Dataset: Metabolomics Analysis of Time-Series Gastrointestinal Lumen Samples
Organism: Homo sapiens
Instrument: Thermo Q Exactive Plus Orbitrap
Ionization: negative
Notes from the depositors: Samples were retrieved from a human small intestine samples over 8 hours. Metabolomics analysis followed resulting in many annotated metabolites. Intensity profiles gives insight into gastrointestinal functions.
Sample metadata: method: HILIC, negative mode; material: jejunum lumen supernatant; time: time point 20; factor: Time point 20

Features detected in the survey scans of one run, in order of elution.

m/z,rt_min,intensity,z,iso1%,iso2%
102.955,0.04,1.1e5,-,-,-
101.932,0.05,1.6e5,-,-,-
132.866,0.05,4.7e5,-,-,-
94.923,0.05,2.8e5,-,-,-
85.003,0.06,9.4e4,-,-,-
75.007,0.08,7.8e4,-,-,-
85.003,0.08,1.0e5,-,-,-
102.955,0.09,1.2e5,-,-,-
94.923,0.10,2.9e5,-,-,-
101.932,0.10,1.8e5,-,-,-
65.013,0.10,2.0e5,-,-,-
98.937,0.10,7.3e4,-,-,-
132.866,0.10,4.6e5,-,-,-
75.007,0.12,7.8e4,-,-,-
94.923,0.13,2.8e5,-,-,-
119.945,0.13,1.6e5,-,-,-
132.866,0.14,4.8e5,-,-,-
65.013,0.14,2.0e5,-,-,-
132.866,0.15,4.5e5,-,-,-
84.007,0.16,1.2e5,-,-,-
119.945,0.16,1.6e5,-,-,-
98.937,0.17,7.0e4,-,-,-
134.893,0.18,8.9e4,-,-,-
65.013,0.19,2.5e5,-,-,-
84.007,0.19,1.9e5,-,-,-
102.955,0.20,1.2e5,-,-,-
94.923,0.21,3.1e5,-,-,-
134.893,0.21,1.0e5,-,-,-
119.945,0.21,1.7e5,-,-,-
98.937,0.22,7.1e4,-,-,-
132.866,0.23,4.5e5,-,-,-
101.932,0.24,1.8e5,-,-,-
144.922,0.24,4.7e5,-,-,-
102.955,0.24,1.2e5,-,-,-
75.007,0.24,7.6e4,-,-,-
94.923,0.25,2.9e5,-,-,-
132.866,0.26,4.4e5,-,-,-
119.945,0.27,1.7e5,-,-,-
96.958,0.28,1.2e5,-,-,-
134.893,0.28,1.2e5,-,-,-
85.003,0.30,9.8e4,-,-,-
132.866,0.31,4.4e5,-,-,-
94.923,0.31,3.1e5,-,-,-
89.023,0.31,2.4e5,-,-,-
119.945,0.31,1.8e5,-,-,-
121.942,0.31,6.7e4,-,-,-
65.013,0.31,2.6e5,-,-,-
116.919,0.32,9.8e4,-,-,-
132.866,0.34,4.4e5,-,-,-
119.945,0.34,1.6e5,-,-,-
94.923,0.35,2.9e5,-,-,-
101.932,0.35,1.7e5,-,-,-
119.945,0.36,1.7e5,-,-,-
102.955,0.36,1.1e5,-,-,-
98.937,0.36,7.5e4,-,-,-
96.958,0.38,1.2e5,-,-,-
75.007,0.38,8.1e4,-,-,-
132.866,0.38,4.1e5,-,-,-
94.923,0.38,2.9e5,-,-,-
84.007,0.38,2.2e5,-,-,-
85.003,0.39,1.0e5,-,-,-
102.955,0.41,1.1e5,-,-,-
132.866,0.41,4.3e5,-,-,-
94.923,0.41,3.0e5,-,-,-
119.945,0.41,1.7e5,-,-,-
134.893,0.41,1.1e5,-,-,-
144.922,0.41,4.8e5,-,-,-
98.937,0.42,7.3e4,-,-,-
144.922,0.45,4.7e5,-,-,-
61.987,0.45,6.2e5,-,-,-
134.893,0.45,1.1e5,-,-,-
98.937,0.46,7.1e4,-,-,-
65.013,0.47,1.8e5,-,-,-
89.023,0.47,3.4e5,-,-,-
75.007,0.47,8.5e4,-,-,-
98.937,0.48,7.9e4,-,-,-
102.955,0.48,1.2e5,-,-,-
85.003,0.48,9.8e4,-,-,-
96.958,0.48,1.1e5,-,-,-
84.007,0.49,2.0e5,1,3,-
119.945,0.49,1.7e5,-,-,-
94.923,0.50,3.0e5,-,-,-
134.893,0.50,1.1e5,-,-,-
75.007,0.50,7.6e4,-,-,-
89.023,0.52,3.0e5,-,-,-
65.013,0.53,2.5e5,-,-,-
119.945,0.53,1.6e5,-,-,-
98.937,0.53,7.3e4,-,-,-
84.007,0.54,1.6e5,-,-,-
132.866,0.55,4.1e5,-,-,-
75.007,0.55,7.8e4,-,-,-
134.893,0.55,9.9e4,-,-,-
89.023,0.56,3.1e5,-,-,-
65.013,0.56,1.6e5,-,-,-
144.922,0.56,5.1e5,-,-,-
112.984,0.56,5.1e5,-,-,-
101.932,0.58,1.9e5,-,-,-
138.986,0.58,6.7e4,-,-,-
61.987,0.59,6.1e5,-,-,-
84.007,0.59,2.1e5,1,5,-
65.013,0.59,2.4e5,-,-,-
98.937,0.60,7.2e4,-,-,-
119.945,0.62,1.7e5,-,-,-
132.866,0.63,4.0e5,-,-,-
89.023,0.64,3.2e5,-,-,-
98.937,0.64,7.5e4,-,-,-
75.007,0.64,8.9e4,-,-,-
94.923,0.64,3.0e5,-,-,-
134.893,0.64,1.2e5,-,-,-
132.866,0.66,4.3e5,-,-,-
119.945,0.66,1.7e5,-,-,-
65.013,0.67,2.2e5,-,-,-
132.866,0.69,4.0e5,-,-,-
84.007,0.69,1.8e5,-,-,-
112.984,0.70,5.0e5,-,-,-
144.922,0.70,5.0e5,-,-,-
119.945,0.70,1.7e5,-,-,-
94.923,0.70,3.2e5,-,-,-
89.023,0.71,3.1e5,-,-,-
134.893,0.71,1.2e5,-,-,-
132.866,0.72,3.8e5,-,-,-
96.958,0.72,1.4e5,-,-,-
85.003,0.72,1.0e5,-,-,-
121.028,0.73,6.6e4,-,-,-
61.987,0.74,6.2e5,-,-,-
132.866,0.74,4.2e5,-,-,-
119.945,0.74,1.8e5,-,-,-
75.007,0.74,8.1e4,-,-,-
121.028,0.75,6.8e4,-,-,-
89.023,0.76,2.8e5,-,-,-
112.984,0.76,4.9e5,-,-,-
134.893,0.76,1.1e5,-,-,-
98.937,0.77,8.2e4,-,-,-
144.922,0.78,4.9e5,-,-,-
132.866,0.78,4.0e5,-,-,-
119.945,0.79,1.7e5,-,-,-
101.932,0.79,1.9e5,-,-,-
116.919,0.80,1.3e5,-,-,-
84.007,0.81,1.9e5,-,-,-
119.945,0.81,1.8e5,-,-,-
96.958,0.81,1.1e5,-,-,-
141.019,0.81,1.1e5,-,-,-
89.023,0.81,3.1e5,-,-,-
102.955,0.81,1.3e5,-,-,-
118.003,0.81,9.1e4,-,-,-
146.964,0.82,6.7e4,-,-,-
121.028,0.82,6.9e4,-,-,-
109.998,0.82,6.6e4,-,-,-
144.922,0.83,4.9e5,-,-,-
90.008,0.83,4.4e5,1,5,-
132.866,0.83,3.9e5,-,-,-
134.893,0.83,1.2e5,-,-,-
98.937,0.83,7.8e4,-,-,-
116.024,0.83,1.8e5,1,6,-
84.008,0.84,1.6e5,-,-,-
100.944,0.85,7.8e4,-,-,-
119.945,0.85,1.7e5,-,-,-
87.002,0.85,3.0e5,-,-,-
86.005,0.85,7.4e4,-,-,-
100.944,0.86,2.7e5,-,-,-
489.276,0.87,4.2e5,1,31,5
94.923,0.87,2.4e5,-,-,-
134.893,0.87,1.2e5,-,-,-
89.023,0.88,3.2e5,-,-,-
132.019,0.88,8.6e4,-,-,-
132.866,0.89,3.8e5,-,-,-
203.000,0.90,2.1e5,1,8,3
245.011,0.90,8.1e4,1,9,-
132.866,0.90,3.8e5,-,-,-
301.997,0.91,2.6e5,1,5,-
134.893,0.91,1.1e5,-,-,-
121.028,0.91,6.9e4,-,-,-
94.003,0.92,3.9e5,-,-,-
231.032,0.92,2.1e5,1,10,-
98.954,0.93,3.4e5,-,-,-
96.958,0.94,1.5e5,-,-,-
99.924,0.94,7.8e4,-,-,-
112.984,0.94,5.0e5,-,-,-
89.023,0.94,3.4e5,-,-,-
116.919,0.94,1.2e5,-,-,-
84.007,0.94,2.6e5,1,3,-
218.995,0.94,2.1e5,1,10,5
132.866,0.95,4.2e5,-,-,-
85.003,0.95,1.2e5,-,-,-
65.013,0.95,2.6e5,-,-,-
217.016,0.95,2.5e5,1,6,5
287.058,0.95,7.0e4,-,-,-
116.919,0.96,1.2e5,-,-,-
221.011,0.96,6.7e4,-,-,-
93.008,0.96,3.1e5,1,3,-
437.053,0.96,1.1e5,1,18,-
94.923,0.97,2.2e5,-,-,-
101.932,0.97,2.2e5,-,-,-
270.991,0.97,1.1e5,-,-,-
306.990,0.98,9.5e4,1,13,-
318.978,0.99,7.1e4,-,-,-
362.968,0.99,7.1e4,-,-,-
132.866,0.99,4.0e5,-,-,-
144.922,0.99,5.2e5,-,-,-
65.013,0.99,2.8e5,1,5,-
259.027,0.99,1.8e5,1,10,6
109.028,1.00,2.3e5,1,7,-
215.037,1.00,1.1e5,1,13,-
246.944,1.00,8.9e4,-,-,-
189.984,1.00,6.6e4,-,-,-
98.937,1.00,8.8e4,-,-,-
473.281,1.00,7.1e4,1,36,-
163.024,1.01,2.4e5,1,6,-
65.013,1.01,3.7e5,-,-,-
194.959,1.01,7.0e4,-,-,-
273.006,1.01,6.5e4,-,-,-
350.069,1.02,1.2e5,1,16,-
119.945,1.02,9.9e4,-,-,-
144.922,1.02,5.1e5,-,-,-
287.022,1.02,4.1e5,1,12,5
206.995,1.02,3.5e5,-,-,-
92.926,1.02,2.7e5,-,-,-
283.027,1.02,1.4e5,1,15,-
191.000,1.02,7.9e4,-,-,-
116.024,1.03,2.4e5,1,7,-
230.996,1.03,1.5e5,1,7,-
102.955,1.03,8.6e4,-,-,-
140.024,1.03,6.8e4,-,-,-
270.991,1.03,6.8e4,-,-,-
264.159,1.03,6.7e4,-,-,-
142.039,1.03,6.6e4,-,-,-
130.039,1.04,1.8e5,-,-,-
315.180,1.04,9.7e4,1,15,-
378.100,1.04,4.9e5,1,17,4
91.028,1.04,4.3e5,1,5,-
132.866,1.04,4.2e5,-,-,-
242.175,1.04,4.0e5,1,14,-
84.007,1.04,2.0e5,1,5,-
239.128,1.04,1.6e5,-,-,-
164.045,1.04,1.1e5,-,-,-
239.059,1.04,9.7e4,-,-,-
340.084,1.04,8.5e4,-,-,-
397.330,1.04,7.7e4,-,-,-
216.980,1.04,6.6e4,-,-,-
112.984,1.05,5.7e5,-,-,-
116.927,1.05,4.0e5,-,-,-
201.021,1.05,4.0e5,1,8,-
138.986,1.05,7.4e4,-,-,-
121.039,1.06,2.2e5,-,-,-
245.011,1.06,2.0e5,1,11,-
421.225,1.06,1.3e5,1,18,-
85.003,1.06,1.1e5,-,-,-
215.000,1.06,1.1e5,-,-,-
212.001,1.06,1.1e5,-,-,-
583.254,1.06,1.0e5,1,42,-
223.133,1.06,8.5e4,-,-,-
356.116,1.06,2.0e5,1,20,-
205.016,1.06,8.1e4,-,-,-
324.217,1.06,6.9e4,-,-,-
226.017,1.07,2.3e5,1,9,-
357.182,1.07,1.6e5,1,18,33
367.211,1.07,1.5e5,1,24,-
377.068,1.08,4.0e5,1,20,-
224.970,1.08,3.6e5,1,6,4
66.008,1.08,1.2e5,-,-,-
321.209,1.08,1.0e5,1,16,-
107.023,1.08,1.6e5,-,-,-
89.023,1.09,3.2e5,1,5,-
307.194,1.09,1.4e5,1,13,-
135.969,1.09,1.0e5,-,-,-
323.221,1.09,1.0e5,-,-,-
345.108,1.09,7.2e4,-,-,-
385.167,1.10,2.6e5,1,19,-
126.903,1.10,1.6e5,-,-,-
244.964,1.10,1.0e5,-,-,-
136.890,1.10,6.8e4,-,-,-
293.178,1.11,5.7e5,1,14,5
116.024,1.11,1.6e5,-,-,-
93.033,1.11,1.1e5,-,-,-
337.204,1.11,9.8e4,1,19,-
230.949,1.11,8.4e4,-,-,-
239.091,1.11,5.9e5,1,13,-
148.075,1.11,5.7e5,1,10,-
201.065,1.11,2.8e5,1,11,-
89.023,1.11,2.7e5,-,-,-
134.893,1.11,2.0e5,-,-,-
349.095,1.11,1.6e5,1,13,31
392.108,1.11,1.4e5,1,20,-
136.075,1.11,1.2e5,-,-,-
167.106,1.11,1.2e5,-,-,-
195.101,1.11,1.1e5,-,-,-
151.111,1.11,1.0e5,-,-,-
150.054,1.11,8.5e4,-,-,-
134.034,1.11,7.7e4,-,-,-
369.027,1.11,7.6e4,-,-,-
376.113,1.11,7.4e4,-,-,-
365.089,1.12,5.9e5,1,18,31
112.984,1.12,4.6e5,-,-,-
101.932,1.12,2.5e5,-,-,-
92.926,1.12,2.0e5,-,-,-
279.162,1.12,1.7e5,-,-,-
295.154,1.12,1.2e5,-,-,-
98.937,1.12,1.0e5,-,-,-
136.050,1.12,7.9e4,-,-,-
202.073,1.12,7.6e4,-,-,-
299.185,1.12,6.4e4,-,-,-
222.936,1.13,6.1e5,-,-,-
153.018,1.13,4.6e5,1,8,-
309.173,1.13,1.8e5,1,14,-
457.315,1.13,8.5e4,-,-,-
138.018,1.13,2.9e5,-,-,-
109.039,1.13,1.7e5,-,-,-
95.023,1.13,1.2e5,-,-,-
271.027,1.13,1.2e5,-,-,-
115.933,1.14,9.4e4,-,-,-
122.034,1.14,8.1e4,-,-,-
138.939,1.15,5.9e5,-,-,-
287.835,1.15,4.3e5,-,-,-
158.899,1.15,3.3e5,-,-,-
357.136,1.15,2.7e5,1,21,-
229.860,1.15,1.8e5,-,-,-
244.908,1.15,1.4e5,-,-,-
155.905,1.15,1.4e5,-,-,-
200.880,1.15,1.0e5,-,-,-
253.143,1.15,8.7e4,-,-,-
182.873,1.15,8.5e4,-,-,-
231.860,1.15,8.0e4,-,-,-
289.831,1.15,7.9e4,-,-,-
201.875,1.15,7.6e4,1,18,-
465.302,1.16,2.2e5,1,32,-
142.952,1.16,6.5e4,-,-,-
264.829,1.16,7.9e4,-,-,-
134.893,1.17,1.9e5,-,-,-
115.933,1.17,1.3e5,-,-,-
337.201,1.17,8.6e4,1,26,-
121.028,1.17,4.3e5,1,9,-
162.981,1.17,7.0e4,-,-,-
168.040,1.17,4.0e5,1,7,3
155.872,1.17,3.0e5,-,-,-
353.199,1.17,1.0e5,1,22,-
121.911,1.17,8.5e4,-,-,-
293.175,1.18,4.9e5,1,17,-
112.984,1.18,4.4e5,-,-,-
203.996,1.18,3.4e5,-,-,-
171.101,1.18,1.8e5,1,11,-
190.964,1.18,1.1e5,-,-,-
119.945,1.18,9.4e4,-,-,-
329.151,1.18,7.8e4,-,-,-
203.000,1.19,4.9e5,-,-,-
317.032,1.19,8.1e4,-,-,-
102.955,1.19,7.1e4,-,-,-
338.069,1.20,6.6e4,-,-,-
283.108,1.20,7.4e4,-,-,-
211.096,1.21,4.5e5,1,12,-
132.866,1.21,3.3e5,-,-,-
107.023,1.21,1.4e5,-,-,-
167.106,1.21,7.3e4,-,-,-
213.014,1.21,2.2e5,1,7,-
329.105,1.21,2.2e5,1,17,-
270.170,1.21,1.1e5,1,13,-
375.240,1.22,3.1e5,1,23,31
127.013,1.22,1.9e5,1,7,-
192.980,1.22,1.5e5,-,-,-
242.175,1.22,1.0e5,1,15,-
402.259,1.22,1.0e5,1,23,-
144.922,1.22,5.1e5,-,-,-
134.893,1.22,1.4e5,-,-,-
397.224,1.22,7.3e4,-,-,-
247.027,1.22,1.1e5,1,13,-
313.237,1.23,1.0e5,1,17,-
195.809,1.23,7.4e4,-,-,-
89.023,1.23,3.1e5,-,-,-
267.159,1.23,2.0e5,1,16,-
204.980,1.23,1.1e5,-,-,-
209.084,1.23,8.9e4,-,-,-
132.866,1.24,3.3e5,-,-,-
96.958,1.24,1.3e5,-,-,-
197.806,1.24,9.0e4,-,-,-
315.135,1.24,8.5e4,1,22,-
87.007,1.24,7.1e4,-,-,-
196.024,1.24,8.5e4,-,-,-
132.866,1.26,3.4e5,-,-,-
171.101,1.26,1.5e5,1,8,-
261.006,1.27,2.7e5,1,9,4
92.926,1.27,2.7e5,-,-,-
366.100,1.27,1.7e5,1,22,-
124.998,1.27,1.4e5,-,-,-
221.080,1.27,1.0e5,1,14,-
271.060,1.27,6.6e4,1,15,-
341.159,1.27,6.5e4,1,18,-
94.923,1.27,1.8e5,-,-,-
153.867,1.27,8.6e4,-,-,-
285.206,1.27,8.2e4,1,16,-
255.821,1.27,7.2e4,-,-,-
84.007,1.27,3.1e5,1,4,-
246.991,1.27,1.2e5,-,-,-
61.987,1.27,6.0e5,-,-,-
112.984,1.27,4.7e5,-,-,-
99.043,1.27,3.5e5,1,6,-
116.919,1.27,1.4e5,1,8,23
89.023,1.28,3.2e5,-,-,-
371.242,1.28,1.9e5,1,21,-
144.922,1.28,5.5e5,-,-,-
116.927,1.28,3.7e5,-,-,-
169.832,1.28,5.1e5,-,-,-
